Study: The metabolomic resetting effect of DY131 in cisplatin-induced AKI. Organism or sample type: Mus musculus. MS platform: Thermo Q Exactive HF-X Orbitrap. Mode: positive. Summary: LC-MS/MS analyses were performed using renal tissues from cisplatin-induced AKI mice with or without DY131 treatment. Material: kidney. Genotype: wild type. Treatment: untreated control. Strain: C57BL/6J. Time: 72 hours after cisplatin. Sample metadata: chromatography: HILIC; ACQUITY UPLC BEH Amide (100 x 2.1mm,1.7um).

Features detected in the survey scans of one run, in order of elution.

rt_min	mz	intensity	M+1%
6.90	164.1	5.1e4	-
6.90	298.1	2.6e4	-
6.91	232.1	1.4e5	-
6.91	201.0	1.1e5	-
6.91	153.1	8.2e4	-
6.91	246.1	6.5e4	-
6.91	139.1	4.5e4	-
6.93	186.1	2.7e5	-
6.93	342.1	3.0e4	-
6.94	288.1	2.9e5	22
6.96	261.1	2.5e5	-
6.96	148.6	2.4e5	-
6.96	370.2	8.5e4	-
6.96	318.2	8.4e4	-
6.96	340.2	4.8e4	-
6.97	333.1	3.0e5	-
6.97	192.0	2.9e5	-
6.97	317.1	1.3e5	-
6.97	288.2	1.2e5	-
6.97	107.1	9.5e4	-
6.97	237.2	7.7e4	-
6.97	268.1	7.0e4	-
6.97	307.1	7.0e4	-
6.97	117.1	5.2e4	-
6.99	89.1	1.6e5	-
6.99	348.1	1.1e5	-
6.99	80.0	8.3e4	-
7.00	260.1	2.8e5	-
7.00	325.1	1.1e5	-
7.00	239.1	1.0e5	-
7.00	300.2	7.9e4	-
7.00	256.3	6.8e4	-
7.00	355.0	6.8e4	-
7.00	339.1	4.5e4	-
7.02	225.2	2.0e5	-
7.03	365.1	1.2e5	-
7.03	388.2	1.1e5	-
7.03	194.1	8.4e4	-
7.03	381.1	7.6e4	-
7.03	374.2	6.4e4	-
7.03	280.1	5.1e4	-
7.03	211.1	3.3e4	-
7.03	198.1	3.1e4	-
7.05	473.2	1.2e5	-
7.05	272.1	3.5e4	-
7.07	343.2	2.3e5	19
7.07	209.1	4.2e4	-
7.07	201.1	4.0e4	-
7.07	273.1	2.8e4	-
7.08	334.2	2.9e5	-
7.08	615.3	1.7e5	28
7.08	314.2	1.4e5	-
7.08	572.1	6.1e4	-
7.08	371.1	4.7e4	-
7.10	376.2	1.7e5	-
7.10	439.1	1.5e5	-
7.10	275.2	1.1e5	-
7.10	166.1	4.5e4	-
7.10	74.1	3.2e4	-
7.10	324.1	2.8e4	-
7.10	336.1	1.9e4	-
7.11	88.0	3.6e5	-
7.11	302.1	1.6e5	-
7.11	402.2	1.2e5	-
7.11	231.1	7.8e4	-
7.11	441.2	4.4e4	-
7.11	298.1	4.4e4	-
7.11	327.1	3.2e4	-
7.11	142.1	3.2e4	-
7.11	183.1	2.4e4	-
7.11	119.1	2.3e4	-
7.13	260.2	2.2e5	-
7.13	303.2	1.7e5	-
7.13	161.0	1.3e5	-
7.13	289.2	1.2e5	-
7.13	345.1	6.5e4	-
7.13	173.1	4.1e4	-
7.13	93.0	4.0e4	-
7.13	401.2	2.4e4	-
7.14	219.1	3.0e5	-
7.14	259.1	2.2e5	-
7.14	184.1	1.6e5	-
7.14	264.1	1.3e5	-
7.14	347.2	8.4e4	-
7.14	383.2	6.3e4	-
7.14	292.1	6.1e4	-
7.14	320.1	4.9e4	-
7.14	272.1	3.0e4	-
7.16	256.1	1.3e5	-
7.16	457.1	1.2e5	-
7.16	210.1	8.9e4	-
7.16	221.1	8.8e4	-
7.16	300.2	8.4e4	-
7.16	218.1	7.0e4	-
7.16	200.1	4.7e4	-
7.16	359.1	4.4e4	-
7.16	274.1	3.0e4	-
7.17	98.1	2.8e5	-
7.17	299.1	1.9e5	-
7.17	326.1	1.7e5	22
7.17	178.0	1.7e5	-
7.17	172.1	1.5e5	-
7.17	320.2	1.4e5	-
7.17	342.1	8.7e4	-
7.17	185.1	6.3e4	-
7.17	618.1	4.1e4	-
7.19	83.1	2.5e5	-
7.19	189.1	1.7e5	-
7.19	263.1	9.1e4	-
7.19	330.2	3.3e4	-
7.19	238.2	2.9e4	-
7.19	341.2	2.8e4	-
7.19	278.1	1.7e4	-
7.21	301.1	3.7e5	-
7.21	97.1	3.2e5	-
7.21	206.1	2.9e5	-
7.21	290.2	2.2e5	-
7.21	492.0	9.1e4	-
7.21	266.1	8.2e4	-
7.21	319.2	7.8e4	-
7.21	284.2	7.6e4	-
7.21	323.1	6.2e4	-
7.21	232.1	5.7e4	-
7.21	510.1	5.1e4	-
7.21	354.2	4.3e4	-
7.21	214.1	2.9e4	-
7.21	483.1	2.7e4	-
7.22	219.1	3.6e5	9
7.22	109.1	1.3e5	-
7.22	310.2	4.7e4	-
7.22	197.1	3.5e4	-
7.22	419.3	3.1e4	-
7.22	339.1	2.0e4	-
7.22	254.1	1.7e4	-
7.22	312.2	1.6e4	-
7.24	217.0	1.4e5	-
7.24	318.2	9.7e4	-
7.24	839.1	9.7e4	28
7.24	288.2	9.0e4	-
7.24	153.1	8.9e4	-
7.24	783.2	3.9e4	-
7.24	411.2	2.2e4	-
7.25	200.0	1.4e5	-
7.25	270.1	7.6e4	-
7.25	214.1	3.0e4	-
7.25	408.1	2.6e4	-
7.27	95.1	9.9e4	-
7.27	273.2	9.0e4	-
7.27	218.1	6.6e4	-
7.27	544.1	5.9e4	-
7.27	189.1	4.7e4	-
7.27	316.1	4.1e4	-
7.28	350.2	3.4e5	-
7.28	388.2	2.4e5	28
7.28	428.0	1.0e5	-
7.28	601.3	9.7e4	-
7.28	285.1	8.6e4	-
7.28	215.1	7.1e4	-
7.28	289.1	5.1e4	-
7.28	167.1	3.6e4	-
7.28	527.1	2.1e4	-
7.28	207.2	2.0e4	-
7.30	83.1	2.3e5	-
7.30	164.1	1.6e5	-
7.30	233.1	1.1e5	-
7.30	402.2	8.6e4	-
7.30	235.1	6.9e4	-
7.30	209.2	3.8e4	-
7.30	447.1	2.3e4	-
7.32	249.1	2.5e5	-
7.32	319.1	2.2e5	15
7.32	246.1	1.7e5	-
7.32	291.2	1.0e5	-
7.32	237.2	7.6e4	-
7.32	454.2	6.3e4	-
7.32	272.1	5.8e4	-
7.32	300.2	2.9e4	-
7.32	265.1	2.8e4	-
7.33	309.1	2.4e5	22
7.33	276.1	1.9e5	-
7.33	331.1	1.1e5	-
7.33	263.1	8.9e4	-
7.33	374.2	8.3e4	-
7.33	186.1	6.4e4	-
7.33	360.1	6.3e4	-
7.33	210.1	5.9e4	-
7.33	328.2	3.5e4	-
7.33	486.0	2.2e4	-
7.33	387.2	1.7e4	-
7.35	259.1	2.6e5	-
7.35	190.1	1.1e5	-
7.35	306.1	9.1e4	-
7.35	204.1	8.6e4	-
7.35	332.2	7.9e4	-
7.35	323.1	7.3e4	-
7.35	138.1	6.0e4	-
7.36	305.1	6.5e4	-
7.36	373.1	5.8e4	-
7.36	363.1	4.4e4	-
7.36	412.1	3.8e4	-
7.36	200.1	3.4e4	-
7.38	188.1	2.7e5	8
7.38	142.0	1.4e5	-
7.38	347.2	1.1e5	-
7.38	482.2	2.0e4	-
7.38	76.1	1.2e4	-
7.39	575.1	1.1e5	-
7.39	295.1	6.6e4	-
7.39	336.1	1.7e4	-
7.41	365.2	2.5e5	18
7.41	191.1	1.9e5	-
7.41	582.1	1.7e5	-
7.41	271.1	1.4e5	-
7.41	419.3	2.3e4	-
7.41	324.2	1.5e4	-
7.43	810.1	2.6e5	29
7.43	275.1	1.7e5	-
7.43	369.1	8.9e4	-
7.43	313.1	1.9e4	-
7.44	83.1	2.1e5	-
7.44	500.1	1.7e5	16
7.44	327.1	1.6e5	-
7.44	584.1	1.6e5	-
7.44	530.1	6.6e4	-
7.44	274.1	4.8e4	-
7.44	200.1	3.2e4	-
7.44	107.1	2.6e4	-
7.46	389.2	2.9e5	-
7.46	285.1	6.1e4	-
7.46	244.1	4.9e4	-
7.46	289.2	3.8e4	-
7.46	74.1	3.1e4	-
7.46	397.2	2.6e4	-
7.47	292.1	4.5e4	-
7.47	81.0	2.1e4	-
7.47	338.2	1.3e4	-
7.49	310.2	1.2e5	-
7.49	559.1	8.4e4	-
7.49	467.0	6.4e4	-
7.49	485.1	4.2e4	-
7.50	426.0	3.6e5	-
7.50	370.0	2.9e5	13
7.50	468.1	2.2e5	14
7.50	269.1	1.6e5	-
7.50	351.1	1.4e5	-
7.50	264.0	1.3e5	-
7.50	412.1	9.0e4	-
7.50	695.1	8.6e4	-
7.50	450.1	5.0e4	-
7.50	161.0	4.4e4	-
7.50	386.0	4.3e4	-
7.50	300.2	4.3e4	-
7.52	268.1	1.1e5	-
7.52	191.1	9.3e4	-
7.52	178.0	5.1e4	-
7.52	166.1	4.6e4	-
7.52	419.3	3.4e4	-
7.52	181.2	2.6e4	-
7.54	235.1	1.8e5	-
7.55	208.2	2.7e5	15
7.55	263.0	1.6e5	-
7.55	190.0	1.1e5	-
7.55	199.2	3.9e4	-
7.55	175.1	3.7e4	-
7.55	395.2	1.9e4	-
7.57	345.0	3.8e5	-
7.57	341.1	2.6e5	-
7.57	126.1	2.1e5	-
7.57	168.1	1.6e5	-
7.57	587.3	1.3e5	-
7.57	257.0	1.3e5	-
7.57	405.0	1.2e5	-
7.57	630.1	1.1e5	-
7.57	214.0	8.3e4	-
7.57	251.0	7.8e4	-
7.57	807.2	6.4e4	-
7.57	848.1	6.1e4	-
7.57	427.0	6.0e4	-
7.57	625.1	5.9e4	-
7.57	306.1	5.5e4	-
7.57	422.0	4.1e4	-
7.57	367.0	3.8e4	-
7.57	311.1	2.7e4	-
7.57	391.1	2.1e4	-
7.57	734.1	1.9e4	-
7.58	288.3	2.1e5	-
7.58	318.1	1.4e5	-
7.58	810.1	1.8e4	-
7.60	351.2	1.5e5	-
7.60	266.0	9.2e4	-
7.60	221.1	7.5e4	-
7.60	322.2	3.2e4	-
7.61	361.1	2.5e5	12
7.61	364.1	1.3e5	-
7.61	219.1	1.2e5	11
7.61	542.1	1.2e5	-
7.61	428.0	8.1e4	-
7.61	317.1	5.7e4	-
7.61	85.1	3.0e4	-
7.61	419.3	2.8e4	-
7.63	182.1	2.4e5	11
7.63	232.1	3.3e4	-
7.63	409.2	2.4e4	-
7.63	272.0	1.4e4	-
7.63	189.0	1.2e4	-
7.64	335.1	8.9e4	-
7.64	842.1	5.5e4	-
7.64	359.1	2.5e4	-
7.64	250.1	2.4e4	-
7.64	244.2	1.3e4	-
7.66	208.2	2.6e5	-
7.66	253.0	6.9e4	-
7.66	177.1	2.7e4	-
7.66	295.1	1.5e4	-
7.68	196.0	1.2e5	-
7.68	375.1	6.3e4	-
7.68	287.1	3.9e4	-
7.68	200.1	3.6e4	-
7.68	163.1	2.2e4	-
7.68	231.1	1.9e4	-
7.69	246.1	8.2e4	-
7.69	146.1	6.0e4	-
7.69	117.1	2.3e4	-
7.69	408.2	2.1e4	-
7.71	319.1	2.0e5	14
7.71	420.2	1.3e5	-
7.71	298.2	1.1e5	-
7.71	210.0	6.6e4	-
7.71	256.3	5.7e4	-
7.71	284.1	4.6e4	-
7.71	302.1	4.2e4	-
7.71	150.1	2.8e4	-
7.71	191.1	2.5e4	-
7.72	511.1	1.5e5	-
7.72	423.0	1.0e5	-
7.72	207.1	8.4e4	-
7.72	289.1	8.2e4	-
7.72	465.1	6.7e4	-
7.72	265.0	3.7e4	-
7.72	154.1	3.7e4	-
7.72	107.1	2.3e4	-
7.74	486.0	1.1e5	-
7.74	212.1	7.1e4	-
7.74	209.2	4.4e4	-
7.74	308.1	3.8e4	-
7.75	202.1	2.0e5	10
7.75	300.1	1.9e5	-
7.75	273.1	1.2e5	-
7.75	192.0	9.0e4	-
7.75	74.1	3.8e4	-
7.75	275.1	2.6e4	-
7.75	151.1	2.4e4	-
7.75	286.1	1.6e4	-
7.75	189.1	1.3e4	-
7.77	204.1	3.2e5	-
7.77	186.1	1.7e5	-
7.77	292.1	3.9e4	-
7.77	243.1	3.1e4	-
7.77	290.1	3.1e4	-
7.77	215.1	1.8e4	-
7.79	697.1	2.9e5	24
7.79	371.0	2.7e5	-
7.79	380.1	1.8e5	-
7.79	324.2	1.7e5	-
7.79	584.1	1.4e5	-
7.79	322.1	9.1e4	-
7.79	706.2	9.1e4	-
7.79	80.0	6.1e4	-
7.79	387.0	5.4e4	-
7.79	119.1	4.5e4	-
7.79	178.1	4.2e4	-
7.79	304.2	4.1e4	-
7.79	297.1	3.1e4	-
7.79	81.0	3.1e4	-
7.79	213.1	2.8e4	-
7.79	269.1	2.1e4	-
7.80	182.1	1.5e5	-
7.80	99.1	8.6e4	-
7.80	396.1	7.2e4	-
7.80	312.1	7.2e4	-
7.80	478.1	6.7e4	-
7.80	260.1	5.2e4	-
7.80	719.1	5.1e4	-
7.80	212.2	4.4e4	-
7.80	314.2	4.1e4	-
7.80	250.1	2.2e4	-
7.80	326.2	2.1e4	-
7.80	272.1	1.8e4	-
7.82	447.1	3.0e5	-
7.82	324.1	2.9e5	-
7.82	337.1	6.7e4	37
7.82	256.3	5.3e4	-
7.82	239.1	4.8e4	-
7.82	236.1	4.8e4	-
7.82	289.3	3.6e4	-
7.82	296.2	2.8e4	-
7.83	422.0	1.1e5	-
7.83	428.2	5.8e4	-
7.83	315.1	4.8e4	-
7.83	369.1	4.3e4	-
